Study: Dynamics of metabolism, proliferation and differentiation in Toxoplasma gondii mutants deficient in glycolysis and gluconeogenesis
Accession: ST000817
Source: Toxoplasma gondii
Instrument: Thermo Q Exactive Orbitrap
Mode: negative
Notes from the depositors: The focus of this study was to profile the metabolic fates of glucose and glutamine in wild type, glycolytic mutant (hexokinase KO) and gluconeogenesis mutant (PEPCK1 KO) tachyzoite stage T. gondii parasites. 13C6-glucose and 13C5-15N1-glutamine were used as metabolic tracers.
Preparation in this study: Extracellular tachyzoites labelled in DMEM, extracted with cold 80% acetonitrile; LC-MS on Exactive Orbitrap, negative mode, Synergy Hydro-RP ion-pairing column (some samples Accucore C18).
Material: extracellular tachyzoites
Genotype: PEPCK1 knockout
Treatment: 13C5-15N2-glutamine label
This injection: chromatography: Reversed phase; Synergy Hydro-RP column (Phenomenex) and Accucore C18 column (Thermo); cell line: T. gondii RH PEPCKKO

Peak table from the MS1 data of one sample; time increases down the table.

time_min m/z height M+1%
17.33 275.114 8.0e4 -
17.33 112.998 7.5e4 -
17.33 162.019 7.1e4 -
17.33 289.890 7.0e4 -
17.33 189.076 6.8e4 -
17.33 137.060 6.7e4 -
17.33 193.050 6.3e4 -
17.33 352.912 6.3e4 -
17.33 303.145 6.3e4 -
17.33 203.092 6.2e4 -
17.34 150.946 3.0e5 -
17.34 115.039 2.1e5 -
17.34 216.936 2.1e5 -
17.34 155.034 2.1e5 -
17.34 199.060 1.5e5 -
17.34 215.128 1.5e5 -
17.34 313.238 1.0e5 -
17.34 290.873 7.1e4 -
17.34 496.102 3.0e5 -
17.34 169.873 1.3e5 -
17.34 284.924 1.1e5 -
17.34 218.816 9.6e4 -
17.34 222.885 8.1e4 -
17.35 265.851 2.3e5 -
17.35 504.134 1.9e5 29
17.35 218.934 1.0e5 -
17.35 443.239 8.1e4 -
17.35 502.138 6.0e4 -
17.35 187.941 1.7e5 -
17.35 425.149 6.4e4 -
17.36 494.105 3.3e5 -
17.36 224.803 2.9e5 -
17.36 163.838 2.3e5 -
17.36 294.953 2.0e5 -
17.36 299.919 1.2e5 -
17.36 488.151 1.1e5 -
17.36 262.930 7.5e4 -
17.36 358.861 7.2e4 -
17.36 165.835 7.0e4 -
17.36 228.845 6.4e4 -
17.36 248.056 6.1e4 -
17.36 165.891 1.6e5 -
17.36 492.109 1.3e5 -
17.36 177.055 9.8e4 -
17.36 318.874 9.1e4 -
17.36 181.899 9.0e4 -
17.36 125.883 7.5e4 -
17.36 832.466 6.9e4 -
17.37 260.916 2.2e5 -
17.37 269.212 1.7e5 -
17.37 267.848 1.6e5 -
17.37 259.816 1.5e5 -
17.37 272.959 1.4e5 -
17.37 490.148 1.2e5 -
17.37 185.045 1.1e5 -
17.37 249.808 1.0e5 -
17.37 201.801 9.9e4 -
17.37 341.233 9.9e4 -
17.37 257.176 6.5e4 -
17.37 246.804 3.4e5 -
17.37 244.806 2.8e5 -
17.37 219.845 1.9e5 -
17.37 226.801 1.9e5 -
17.37 141.054 1.8e5 -
17.37 139.039 1.7e5 -
17.37 506.131 1.3e5 -
17.37 227.793 1.3e5 -
17.37 328.903 1.3e5 -
17.37 248.802 1.2e5 -
17.37 171.870 1.2e5 -
17.37 136.893 1.0e5 -
17.37 220.814 9.6e4 -
17.37 495.108 9.2e4 -
17.37 163.846 7.9e4 -
17.37 247.890 7.7e4 -
17.37 514.163 6.5e4 -
17.38 368.889 1.4e5 -
17.38 135.912 9.1e4 -
17.38 498.099 8.7e4 -
17.38 149.949 8.7e4 -
17.38 437.268 8.4e4 -
17.38 161.864 7.5e4 -
17.38 225.149 7.2e4 -
17.38 467.242 7.0e4 -
17.38 143.864 2.0e5 -
17.38 457.099 7.2e4 -
17.38 161.841 2.7e5 -
17.38 257.919 1.4e5 -
17.38 182.899 1.4e5 -
17.38 221.902 1.0e5 -
17.38 281.954 7.5e4 -
17.38 175.968 7.5e4 -
17.38 374.896 7.2e4 -
17.38 462.806 6.2e4 -
17.39 141.867 3.3e5 -
17.39 130.982 2.9e5 -
17.39 166.832 2.6e5 -
17.39 498.179 2.1e5 -
17.39 255.770 2.0e5 -
17.39 209.833 1.9e5 -
